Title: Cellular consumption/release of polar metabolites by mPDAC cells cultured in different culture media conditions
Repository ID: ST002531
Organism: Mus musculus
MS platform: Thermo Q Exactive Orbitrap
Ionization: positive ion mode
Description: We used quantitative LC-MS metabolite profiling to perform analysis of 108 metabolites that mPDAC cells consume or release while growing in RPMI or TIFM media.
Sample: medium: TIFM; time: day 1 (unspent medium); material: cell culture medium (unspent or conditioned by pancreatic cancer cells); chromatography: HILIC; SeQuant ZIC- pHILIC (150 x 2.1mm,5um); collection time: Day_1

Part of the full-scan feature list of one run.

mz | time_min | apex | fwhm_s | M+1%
212.114 | 8.89 | 1.1e5 | 11 | -
224.129 | 8.89 | 7.8e4 | 36 | -
159.496 | 8.89 | 7.5e4 | 5 | -
148.061 | 8.89 | 7.3e4 | 11 | -
74.060 | 8.89 | 4.4e4 | 12 | -
350.327 | 8.89 | 4.3e4 | 28 | -
357.136 | 8.91 | 1.9e5 | 10 | -
253.079 | 8.91 | 1.3e5 | 12 | -
950.936 | 8.91 | 1.0e5 | 11 | -
183.116 | 8.91 | 7.7e4 | 11 | -
172.110 | 8.91 | 4.3e4 | 25 | -
526.433 | 8.91 | 4.3e4 | 24 | -
226.108 | 8.93 | 1.0e5 | 24 | -
226.181 | 8.93 | 8.6e4 | 36 | -
337.135 | 8.93 | 7.8e4 | 13 | -
292.153 | 8.93 | 6.7e4 | 11 | -
423.984 | 8.93 | 5.9e4 | 7 | -
289.135 | 8.93 | 3.9e4 | 11 | -
320.167 | 8.95 | 6.0e5 | 13 | -
203.016 | 8.95 | 2.9e5 | 12 | -
260.975 | 8.95 | 8.5e4 | 10 | -
302.156 | 8.95 | 5.7e4 | 11 | -
318.933 | 8.95 | 4.3e4 | 7 | -
127.922 | 8.95 | 4.3e4 | 22 | -
205.069 | 8.97 | 3.0e5 | 12 | -
280.166 | 8.97 | 1.9e5 | 32 | -
238.993 | 8.97 | 1.7e5 | 10 | -
330.203 | 8.97 | 5.0e4 | 13 | -
257.223 | 8.97 | 4.9e4 | 7 | -
218.103 | 8.97 | 4.2e4 | 22 | -
209.154 | 8.97 | 3.7e4 | 11 | -
181.034 | 8.99 | 1.3e5 | 8 | -
240.990 | 8.99 | 6.7e4 | 10 | -
720.982 | 8.99 | 6.2e4 | 8 | -
724.976 | 8.99 | 5.5e4 | 10 | -
391.962 | 8.99 | 4.6e4 | 18 | -
718.023 | 9.01 | 2.6e5 | 17 | -
687.203 | 9.01 | 2.3e5 | 16 | -
159.052 | 9.01 | 1.5e5 | 11 | -
131.082 | 9.01 | 1.0e5 | 12 | -
583.174 | 9.01 | 6.9e4 | 11 | -
376.899 | 9.01 | 6.8e4 | 13 | -
319.164 | 9.01 | 5.7e4 | 10 | -
162.107 | 9.03 | 9.3e4 | 12 | -
176.078 | 9.03 | 8.1e4 | 8 | -
302.137 | 9.03 | 6.9e4 | 11 | -
714.029 | 9.05 | 1.1e5 | 18 | -
265.159 | 9.05 | 5.6e4 | 11 | -
637.990 | 9.05 | 4.9e4 | 8 | -
138.092 | 9.05 | 3.9e4 | 17 | -
192.160 | 9.05 | 3.9e4 | 24 | -
362.085 | 9.09 | 9.5e4 | 14 | -
872.077 | 9.09 | 8.1e4 | 10 | -
497.061 | 9.09 | 5.0e4 | 8 | -
198.011 | 9.09 | 4.9e4 | 15 | -
709.074 | 9.11 | 6.5e5 | 13 | 10
353.233 | 9.11 | 1.1e5 | 15 | -
721.055 | 9.11 | 9.8e4 | 13 | -
340.048 | 9.11 | 9.5e4 | 11 | -
226.069 | 9.11 | 6.4e4 | 13 | -
554.058 | 9.11 | 5.7e4 | 11 | -
336.054 | 9.11 | 5.5e4 | 12 | -
285.048 | 9.11 | 4.6e4 | 8 | -
444.058 | 9.11 | 4.4e4 | 11 | -
79.451 | 9.11 | 4.4e4 | 10 | -
717.062 | 9.13 | 6.7e5 | 14 | 11
707.077 | 9.13 | 1.4e5 | 13 | -
338.051 | 9.13 | 1.2e5 | 12 | -
873.076 | 9.13 | 9.7e4 | 8 | -
177.044 | 9.13 | 6.2e4 | 8 | -
79.229 | 9.13 | 5.8e4 | 11 | -
448.052 | 9.13 | 5.2e4 | 11 | -
79.007 | 9.13 | 5.1e4 | 10 | -
194.010 | 9.13 | 4.9e4 | 14 | -
501.055 | 9.13 | 4.4e4 | 10 | -
874.075 | 9.15 | 1.2e5 | 8 | 66
313.984 | 9.15 | 8.5e4 | 11 | -
552.061 | 9.15 | 6.8e4 | 11 | -
446.054 | 9.15 | 6.4e4 | 10 | -
553.060 | 9.15 | 6.3e4 | 10 | -
607.061 | 9.15 | 6.1e4 | 10 | -
551.063 | 9.15 | 3.8e4 | 7 | -
720.020 | 9.19 | 2.5e5 | 17 | -
220.119 | 9.19 | 1.7e5 | 9 | -
716.026 | 9.21 | 2.4e5 | 17 | -
247.141 | 9.21 | 2.0e5 | 14 | -
722.017 | 9.21 | 1.7e5 | 17 | -
212.087 | 9.21 | 1.5e5 | 18 | -
135.067 | 9.21 | 1.5e5 | 13 | -
153.078 | 9.21 | 7.1e4 | 9 | -
261.139 | 9.21 | 6.8e4 | 6 | -
182.033 | 9.21 | 6.4e4 | 19 | -
198.098 | 9.23 | 9.4e5 | 17 | 6
212.114 | 9.23 | 3.8e5 | 9 | -
254.116 | 9.23 | 2.9e5 | 7 | -
301.075 | 9.23 | 2.6e5 | 11 | -
261.122 | 9.23 | 2.3e5 | 8 | -
212.106 | 9.23 | 2.2e5 | 8 | -
236.105 | 9.23 | 1.9e5 | 8 | -
271.143 | 9.23 | 1.7e5 | 7 | -
214.100 | 9.23 | 1.6e5 | 39 | -
238.181 | 9.23 | 1.4e5 | 43 | -
150.113 | 9.23 | 1.3e5 | 42 | -
380.049 | 9.23 | 9.4e4 | 8 | -
193.095 | 9.23 | 7.2e4 | 6 | -
250.989 | 9.23 | 7.1e4 | 6 | -
264.160 | 9.23 | 5.8e4 | 5 | -
246.134 | 9.23 | 5.2e4 | 8 | -
119.072 | 9.25 | 9.6e5 | 9 | -
131.092 | 9.25 | 9.3e5 | 8 | -
244.080 | 9.25 | 7.9e5 | 9 | -
105.043 | 9.25 | 6.3e5 | 12 | -
227.125 | 9.25 | 4.7e5 | 8 | -
149.115 | 9.25 | 2.4e5 | 7 | -
285.169 | 9.25 | 2.0e5 | 7 | -
209.073 | 9.25 | 1.8e5 | 9 | -
252.145 | 9.25 | 1.6e5 | 14 | -
212.085 | 9.25 | 1.6e5 | 25 | -
179.104 | 9.25 | 1.5e5 | 13 | -
139.087 | 9.25 | 1.5e5 | 6 | -
178.109 | 9.25 | 1.3e5 | 6 | -
250.100 | 9.25 | 1.3e5 | 6 | -
347.213 | 9.25 | 1.0e5 | 5 | -
330.171 | 9.25 | 9.2e4 | 7 | -
90.074 | 9.25 | 6.6e4 | 5 | -
234.078 | 9.27 | 8.7e5 | 14 | -
147.115 | 9.27 | 8.2e5 | 9 | -
136.079 | 9.27 | 5.0e5 | 8 | -
307.027 | 9.27 | 4.5e5 | 9 | -
156.068 | 9.27 | 3.4e5 | 5 | -
120.060 | 9.27 | 2.2e5 | 5 | -
86.066 | 9.27 | 9.4e4 | 5 | -
215.095 | 9.27 | 9.4e4 | 8 | -
103.087 | 9.27 | 5.5e4 | 6 | -
385.004 | 9.29 | 2.4e5 | 7 | -
383.117 | 9.29 | 1.5e5 | 7 | -
332.148 | 9.31 | 8.0e5 | 8 | -
358.198 | 9.31 | 2.2e5 | 6 | -
82.053 | 9.33 | 6.1e5 | 7 | -
386.147 | 9.33 | 3.3e5 | 6 | -
203.184 | 9.33 | 2.6e5 | 50 | -
121.063 | 9.33 | 2.2e5 | 6 | -
85.211 | 9.43 | 8.4e5 | 8 | -
259.108 | 9.43 | 7.4e5 | 7 | -
73.918 | 9.51 | 9.9e5 | 14 | -
73.611 | 9.51 | 9.3e5 | 24 | -
74.253 | 9.55 | 9.4e5 | 13 | -
81.562 | 9.57 | 9.4e5 | 12 | -
74.242 | 9.57 | 9.3e5 | 9 | -
227.563 | 9.60 | 9.8e5 | 11 | -
74.229 | 9.70 | 5.9e5 | 15 | -
115.618 | 9.76 | 5.4e5 | 13 | -
121.901 | 9.76 | 4.5e5 | 12 | -
144.157 | 9.78 | 6.4e5 | 13 | -
74.243 | 9.78 | 3.2e5 | 14 | -
99.056 | 9.80 | 7.0e5 | 11 | -
125.071 | 9.80 | 4.4e5 | 16 | -
260.940 | 9.80 | 3.0e5 | 12 | -
85.225 | 9.80 | 2.8e5 | 9 | -
250.891 | 9.82 | 5.8e5 | 16 | -
85.196 | 9.82 | 3.0e5 | 14 | -
130.057 | 9.84 | 9.3e5 | 12 | -
119.261 | 9.84 | 9.0e5 | 7 | -
130.160 | 9.84 | 9.0e5 | 64 | -
102.055 | 9.84 | 6.8e5 | 12 | -
105.085 | 9.84 | 6.3e5 | 11 | -
108.222 | 9.84 | 5.3e5 | 8 | -
207.125 | 9.84 | 4.8e5 | 70 | -
298.163 | 9.86 | 7.6e5 | 9 | -
343.098 | 9.86 | 5.3e5 | 9 | -
94.785 | 9.86 | 4.7e5 | 8 | -
237.907 | 9.86 | 3.9e5 | 12 | -
72.399 | 9.86 | 3.5e5 | 11 | -
127.021 | 9.88 | 5.1e5 | 8 | -
149.338 | 9.88 | 4.3e5 | 12 | -
132.109 | 9.88 | 4.1e5 | 13 | -
360.174 | 9.88 | 3.8e5 | 11 | -
85.190 | 9.88 | 3.7e5 | 12 | -
85.235 | 9.88 | 2.9e5 | 9 | -
74.024 | 9.88 | 2.8e5 | 14 | -
637.973 | 9.90 | 9.5e5 | 11 | -
131.047 | 9.90 | 8.7e5 | 12 | -
358.165 | 9.90 | 8.3e5 | 12 | -
152.076 | 9.90 | 7.2e5 | 12 | -
164.785 | 9.90 | 5.7e5 | 8 | -
159.487 | 9.90 | 3.4e5 | 8 | -
159.491 | 9.92 | 9.0e5 | 6 | -
206.250 | 9.92 | 4.9e5 | 11 | -
130.039 | 9.92 | 4.3e5 | 8 | -
102.889 | 9.92 | 3.3e5 | 9 | -
376.052 | 9.94 | 4.6e5 | 13 | -
131.082 | 9.94 | 3.3e5 | 13 | -
148.004 | 9.96 | 8.0e5 | 33 | -
134.077 | 9.96 | 5.0e5 | 7 | -
85.212 | 9.96 | 3.2e5 | 13 | -
79.115 | 9.96 | 2.9e5 | 9 | -
131.022 | 9.98 | 7.2e5 | 12 | -
106.087 | 9.98 | 5.5e5 | 68 | -
141.114 | 9.98 | 5.4e5 | 44 | -
423.993 | 9.98 | 5.0e5 | 8 | -
